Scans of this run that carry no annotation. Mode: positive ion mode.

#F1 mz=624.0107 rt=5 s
          M/Z abundance (%)
---------------------------
      622.028           100
      540.005            12
      558.014             4
      477.991             4
      455.987             3
      475.994             3

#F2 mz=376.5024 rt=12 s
          M/Z abundance (%)
---------------------------
      256.966           100
      274.977            87
      292.986            40
       98.973            37
      216.945            28
      331.968            18
      300.958            16
      232.963            13
      268.912            12
      337.074            12
      296.919            12
      258.968            11
      333.927            11
      280.960            11

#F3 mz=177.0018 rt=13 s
          M/Z abundance (%)
---------------------------
       98.974           100
      101.010            10
      132.067            10
      116.985            10
      175.125             6
      117.054             6
      133.070             6
      131.914             5
      110.959             5
      131.067             5
      134.960             5
      160.940             5
      143.022             4
      120.086             4

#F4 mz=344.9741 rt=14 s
          M/Z abundance (%)
---------------------------
      164.922           100
      302.869            28
      180.895            24
      284.854            23
      306.855            22
      104.991            15
      286.849             8
      224.933             7
      284.898             7
      303.876             7
      304.871             6
      180.975             6
      285.876             6
      243.019             5

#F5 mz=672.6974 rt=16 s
          M/Z abundance (%)
---------------------------
      448.782           100
      306.851            71
      164.921            34
      590.726            25
      506.755            24
      530.791            24
      588.739            22
      388.852            21
      308.846            19
      450.787            18
      366.806            17
      532.774            16
      390.843            15
      104.988            14

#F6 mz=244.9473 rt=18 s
          M/Z abundance (%)
---------------------------
      164.920           100
      143.018            16
      101.011            10
      144.023             9
      178.061             7
      140.962             7
      124.032             7
      142.035             6
       57.926             6
      143.038             6
      165.017             6
      106.967             6
      119.016             6
      116.981             5

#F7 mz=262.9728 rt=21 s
          M/Z abundance (%)
---------------------------
      143.000           100
       97.991            44
      184.028            28
      202.038            23
       98.977            21
      203.040            20
      142.031            18
      144.032            17
      102.968            17
      158.903            16
      161.015            15
      126.020            14
      149.019            13
      144.170            13

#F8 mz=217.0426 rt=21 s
          M/Z abundance (%)
---------------------------
       98.975           100
      116.989            25
      160.048            13
      158.009            12
      176.023            10
      142.033             9
      172.054             9
      180.006             8
       99.981             8
      158.961             7
      124.028             7
       91.863             7
      142.992             7
      192.880             7

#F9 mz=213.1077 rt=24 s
          M/Z abundance (%)
---------------------------
      196.089           100
      169.077            41
      197.092            18
      211.099            12
      132.068            11
      170.074            11
      186.104             9
      179.062             8
      195.080             8
      145.077             7
      198.095             6
      119.060             6
      168.069             6
      181.065             5

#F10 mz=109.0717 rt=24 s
          M/Z abundance (%)
---------------------------
       92.048           100
      109.074            74
       93.054            39
      107.059            24
       71.071             9
       70.938             7
       81.015             7
       66.988             6
       91.030             6
       56.918             5
       94.056             5
       92.076             5

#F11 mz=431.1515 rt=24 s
          M/Z abundance (%)
---------------------------
      269.115           100
      161.072            32
      251.104            20
      270.116            11
      191.083             6
      233.096             5
      252.100             4
      162.074             4
      159.055             3
      310.946             3
      198.074             3
      271.116             3

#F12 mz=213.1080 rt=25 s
          M/Z abundance (%)
---------------------------
      196.089           100
      169.077            44
      211.099            23
      197.093            20
      132.068            15
      170.075            13
      195.081             9
      186.104             8
      168.069             8
      145.076             8
      179.061             8
      198.095             7
      119.060             7
      184.088             6

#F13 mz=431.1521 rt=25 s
          M/Z abundance (%)
---------------------------
      269.115           100
      161.072            36
      251.104            24
      270.117            17
      191.082             5
      162.075             5
      215.081             5
      233.093             5
      252.108             4
      187.086             3
      159.057             3
      197.073             3

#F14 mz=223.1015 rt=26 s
          M/Z abundance (%)
---------------------------
      159.092           100
      187.088            95
      132.069            76
      145.077            60
      205.097            50
      131.061            39
      175.087            38
      161.072            25
      133.076            24
      158.083            23
      157.078            20
      169.076            17
      188.094            12
      144.069             9

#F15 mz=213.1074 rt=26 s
          M/Z abundance (%)
---------------------------
      196.089           100
      169.077            57
      197.093            31
      211.099            25
      170.074            19
      179.059            15
      195.076            14
      186.103            12
      132.068            12
      198.094            10
      144.065            10
      159.091            10
      131.060            10
      194.070             9

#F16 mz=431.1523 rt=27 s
          M/Z abundance (%)
---------------------------
      269.116           100
      161.075            18
      270.117            18
      164.923            16
      267.007            16
      184.981            15
      208.140            15
      263.042            14
       59.996            14
      206.876            13
      262.978            13
      158.024            13
      182.813            13
      233.113            12

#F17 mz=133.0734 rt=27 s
          M/Z abundance (%)
---------------------------
      133.077           100
       92.049            19
      118.053             5
      131.060             4
       93.052             2

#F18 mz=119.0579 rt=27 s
          M/Z abundance (%)
---------------------------
      119.060           100
       92.048            10
       93.052             1
      102.033             1

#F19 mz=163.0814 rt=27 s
          M/Z abundance (%)
---------------------------
      145.076           100
      132.069            46
      131.061            26
      133.073             9
      146.080             8
       92.048             7
      119.058             7
      147.081             6
      120.062             4
      120.082             3
      131.975             3

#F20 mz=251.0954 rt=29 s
          M/Z abundance (%)
---------------------------
      119.060           100
      133.076            73
      161.071            17
      215.085            10
      120.064             8
      173.073             6
      134.079             6
       78.018             5
      147.055             5
       58.054             4
      159.057             4
      171.092             4
      157.091             4
      148.057             4

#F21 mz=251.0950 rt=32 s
          M/Z abundance (%)
---------------------------
      132.068           100
      133.075           100
      191.083            59
      187.087            56
      215.083            48
      145.075            43
      131.060            33
      119.059            26
      233.094            18
      189.103            18
      171.095            16
      169.077            16
      173.067            15
      159.089            14

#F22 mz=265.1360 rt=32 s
          M/Z abundance (%)
---------------------------
      133.076           100
      152.056            15
      134.078            14

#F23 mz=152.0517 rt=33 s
          M/Z abundance (%)
---------------------------
      135.031           100
      109.076            41
      110.035            21
      135.051            19
      124.830            10
      107.078             9
      152.049             9
      134.039             9
      107.967             9
       92.052             8
       96.901             8
      136.017             8
      107.059             7
      130.958             7

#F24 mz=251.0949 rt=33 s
          M/Z abundance (%)
---------------------------
      132.068           100
      191.082            73
      133.075            67
      215.082            40
      233.093            40
      187.086            40
      119.061            32
      161.070            25
      173.071            25
      231.076            22
      169.079            22
      145.077            21
      131.061            15
      189.109            15

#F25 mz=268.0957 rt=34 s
          M/Z abundance (%)
---------------------------
      152.057           100
      136.061            48
      135.030            21
      134.079            10
      153.058            10
      137.060             6
      110.035             5
      133.074             5
       99.046             4
      162.073             4
      247.119             4

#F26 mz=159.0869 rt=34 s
          M/Z abundance (%)
---------------------------
      131.062           100
      132.067            84
      119.059            46
      157.076            44
       92.044            34
      145.076            33
      143.058            33
      118.054            30
      117.057            20
      104.047            19
       98.971            18
       94.928            13
      116.047            13
       66.005            12

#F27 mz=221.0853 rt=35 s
          M/Z abundance (%)
---------------------------
      157.077           100
      161.073            46
      185.072            44
      219.114            39
      159.092            35
      201.102            31
      132.068            27
      156.070            23
      131.060            22
      119.064            19
      159.057            18
      148.066            18
      133.073            17
      158.080            17

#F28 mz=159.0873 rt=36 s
          M/Z abundance (%)
---------------------------
      131.061           100
      132.068            43
      118.053            28
      119.060            28
      144.068            21
      157.077            18
      143.061            17
      156.065            11
      133.076            10
       92.048             8
      104.047             8
      145.074             8
       61.071             6
      155.064             5

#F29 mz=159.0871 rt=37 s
          M/Z abundance (%)
---------------------------
      131.059           100
      145.074            32
      119.058            27
      155.066            20
      157.079            18
      104.047            17
      132.120            17
      118.072            17
      132.065            17
       92.049            16
      144.053            16
       79.075            16
      133.077            15
      143.059            15

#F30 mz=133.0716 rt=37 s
          M/Z abundance (%)
---------------------------
      131.060           100
      133.075            45
      104.049            15
       92.050            10
      118.051             3
       66.959             3
       78.983             3
       92.074             3

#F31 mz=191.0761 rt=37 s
          M/Z abundance (%)
---------------------------
      131.061           100
      173.072            57
      145.076            45
      132.065            14
      174.075             7
      104.049             6
      119.061             3
      146.078             3

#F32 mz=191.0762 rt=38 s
          M/Z abundance (%)
---------------------------
      131.061           100
      173.072            59
      145.076            43
      132.065            16
      174.075            10
      104.049             8
      146.079             5
      119.059             3

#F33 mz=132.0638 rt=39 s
          M/Z abundance (%)
---------------------------
      132.066           100
      104.049            54
       92.046            22
       93.051            12
       91.043             8
      105.054             8
      105.976             7
      104.011             7
      124.007             7
       71.898             7
       75.922             7
      117.039             7
       70.026             7
       76.111             7

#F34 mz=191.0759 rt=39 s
          M/Z abundance (%)
---------------------------
      131.061           100
      173.071            65
      145.077            45
      132.065            16
      146.078             9
      174.076             8
      104.047             7
       92.046             3
      105.050             3

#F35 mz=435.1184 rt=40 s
          M/Z abundance (%)
---------------------------
      191.081           100
      147.091            48
      173.070            23
      192.082            14
      193.101            13
      207.076             8
      148.095             8
      229.077             8
      142.944             7
      131.063             7
      191.116             7
      107.076             7
      112.145             7
      227.092             7

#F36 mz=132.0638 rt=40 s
          M/Z abundance (%)
---------------------------
      132.065           100
       92.048            59
      104.050            46
      118.051            16
       93.054             9
      107.074             7
       89.078             6
      105.045             6
       51.035             6
       94.058             6
       53.944             6

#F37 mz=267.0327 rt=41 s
          M/Z abundance (%)
---------------------------
      147.091           100
      132.069            22
      148.099            19
      133.070            16
      131.061            16
      211.087            15
      163.015            11
      135.077            10
      219.075            10
      171.064            10
      176.940            10
      229.107            10
      265.123             9
      119.055             9

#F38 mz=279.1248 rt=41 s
          M/Z abundance (%)
---------------------------
      147.092           100
      243.115            45
      133.075            36
      201.101            20
      261.125            19
      215.120            18
      132.068            15
      159.056            15
      134.083            10
      244.121             9
      197.108             8
      225.103             8
      259.112             8
      148.098             8

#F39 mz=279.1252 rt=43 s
          M/Z abundance (%)
---------------------------
      147.092           100
      133.075            57
      132.067            41
      243.115            41
      201.104            29
      215.118            29
      159.055            25
      261.124            19
      244.112            17
      225.104            16
      187.085            13
      131.060            13
      169.072            12
      145.078            11

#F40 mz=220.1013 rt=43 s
          M/Z abundance (%)
---------------------------
      131.060           100
      157.077            89
      119.060            45
      158.084            32
      175.089            28
      203.082            26
      132.064            24
      185.069            16
      159.092            14
      185.104            10
      156.070             9
      192.113             9
      147.057             8
      104.051             7

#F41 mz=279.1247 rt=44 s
          M/Z abundance (%)
---------------------------
      147.091           100
      133.074            71
      243.114            41
      261.123            33
      131.061            28
      159.054            27
      215.119            26
      148.094            21
      132.069            20
      189.100            19
       98.978            17
      134.079            14
      225.103            14
      187.086            13

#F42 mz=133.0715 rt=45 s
          M/Z abundance (%)
---------------------------
      131.061           100
       92.049            29
      118.053            14
      104.049            10
       93.055             4
       71.055             3

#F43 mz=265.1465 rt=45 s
          M/Z abundance (%)
---------------------------
      229.136           100
      145.077            36
      199.125            36
      230.137            29
      211.119            19
      131.060            19
      133.077            16
      132.067            15
      183.095            14
      247.142            14
      147.089            12
      217.134            11
      171.092            10
      229.097             9

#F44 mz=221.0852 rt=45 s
          M/Z abundance (%)
---------------------------
      175.087           100
      157.077            96
      131.060            46
      185.072            44
      132.067            30
      203.082            27
      158.083            24
      203.116            15
      173.104            14
      104.052            13
      183.101            13
      159.093            12
      145.077            12
      169.086            11

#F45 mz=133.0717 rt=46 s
          M/Z abundance (%)
---------------------------
      131.060           100
       92.049            63
      104.048            28
      118.052            21
       59.066             4
       58.016             4
       86.029             4
       81.110             4
       93.051             4
      118.969             4
       91.043             4
      118.083             4
      105.050             3
      106.070             3

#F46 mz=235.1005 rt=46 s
          M/Z abundance (%)
---------------------------
      171.093           100
      175.088            99
      199.088            76
      131.060            45
      169.077            33
      217.099            33
      132.067            24
      173.108            18
      156.070            17
      157.077            14
      200.088            13
      172.095            11
      158.084            11
      145.076            10

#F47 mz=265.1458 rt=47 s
          M/Z abundance (%)
---------------------------
      229.135           100
      199.125            41
      145.076            40
      132.067            30
      131.061            23
      247.147            18
      211.125            18
      230.138            15
      169.077            13
      133.077            13
      201.106            11
      175.088             9
      183.091             9
      170.088             8

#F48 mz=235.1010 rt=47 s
          M/Z abundance (%)
---------------------------
      175.088           100
      171.093            98
      131.061            53
      199.088            49
      169.076            33
      132.068            28
      156.069            26
      157.076            21
      217.099            19
      173.107            19
      172.098            11
      158.083             9
      176.091             9
      145.076             6

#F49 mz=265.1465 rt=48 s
          M/Z abundance (%)
---------------------------
      229.135           100
      145.075            49
      199.125            44
      131.062            36
      247.144            21
      170.082            18
      217.132            17
      211.122            17
      133.076            16
      183.093            16
      263.138            13
      245.125            12
      230.137            12
      185.104            12

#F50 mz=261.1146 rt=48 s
          M/Z abundance (%)
---------------------------
      215.119           100
      145.076            33
      243.114            26
      225.103            20
      197.106            18
      147.092            17
      131.059            14
      182.086            14
       98.974            13
      199.118            12
      217.135            12
      201.105            11
      132.069            10
      170.082            10

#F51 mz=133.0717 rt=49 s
          M/Z abundance (%)
---------------------------
      131.060           100
       92.048            68
      118.056            21
      104.050            11
      106.063             6
       93.052             5
      122.031             4
      111.061             4
       95.015             3
       94.899             3
      107.068             3
      130.970             3

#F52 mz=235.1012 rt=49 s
          M/Z abundance (%)
---------------------------
      171.093           100
      175.087            87
      199.088            53
      131.061            31
      169.077            27
      217.099            24
      157.076            22
      132.068            22
      156.069            17
      173.108            16
      172.096            10
      158.082             8
      176.089             7
      200.089             6

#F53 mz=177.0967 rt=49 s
          M/Z abundance (%)
---------------------------
      159.092           100
      177.100            19
      132.067            15
      131.060            13
      160.095            13
      119.060             9
      158.085             8
      118.052             7
       98.973             7
      145.074             6
      175.123             6
      104.049             5
      146.081             5
      157.014             4

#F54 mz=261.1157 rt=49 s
          M/Z abundance (%)
---------------------------
      215.119           100
       98.973            41
      131.063            33
      132.070            31
      147.091            27
      201.107            26
      133.072            24
      243.078            24
      243.112            23
      225.101            22
      146.081            21
      145.075            20
      245.127            20
      158.998            19

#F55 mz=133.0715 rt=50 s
          M/Z abundance (%)
---------------------------
      131.061           100
       92.047            80
      104.048            39
      118.054            18
       93.051            15
      119.068            10
      116.050             9
       55.925             6
       75.927             6
       79.049             6
       51.948             6
      117.037             6
      115.053             6
      107.066             6

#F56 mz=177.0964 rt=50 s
          M/Z abundance (%)
---------------------------
      159.093           100
      131.061            36
      132.068            33
      160.097            22
      144.071            12
      119.059            11
      157.075            10
      175.125             8
       92.048             8
      104.048             7
      145.075             7
       98.974             6
      133.072             6
      101.033             5

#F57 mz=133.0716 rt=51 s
          M/Z abundance (%)
---------------------------
      131.060           100
       92.048            64
      118.052            35
      104.047            28
       93.050            17
       57.080             7
       64.909             6
       46.983             6
       77.028             6
       86.983             5
      131.020             5
      112.987             5
      106.039             5
      119.053             5

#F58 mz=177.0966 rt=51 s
          M/Z abundance (%)
---------------------------
      159.092           100
      131.061            47
      132.066            23
      160.096            12
      119.061            10
      118.050             9
      158.083             7
       98.974             6
      133.077             6
      145.075             5
      118.105             4
      142.962             3
      144.070             3
      148.064             3

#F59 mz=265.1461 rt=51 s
          M/Z abundance (%)
---------------------------
      229.134           100
      145.077            71
      199.125            46
      245.095            40
      133.076            37
      131.059            35
      201.106            32
      161.073            28
      132.066            27
      172.099            25
      185.070            24
      263.110            22
      184.099            21
      217.095            20

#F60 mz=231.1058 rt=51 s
          M/Z abundance (%)
---------------------------
      185.107           100
      171.094            73
      213.107            50
      199.086            33
      132.069            32
      131.061            31
      186.109            28
      143.060            24
      187.090            22
      172.100            21
      215.123            20
      131.976            20
      132.961            17
      153.062            15

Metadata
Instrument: impact
Material: sea spray aerosol
Extract: aerosol headspace collection
Method: injection 10 uL
Data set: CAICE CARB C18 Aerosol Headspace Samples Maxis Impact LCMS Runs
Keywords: CAICE
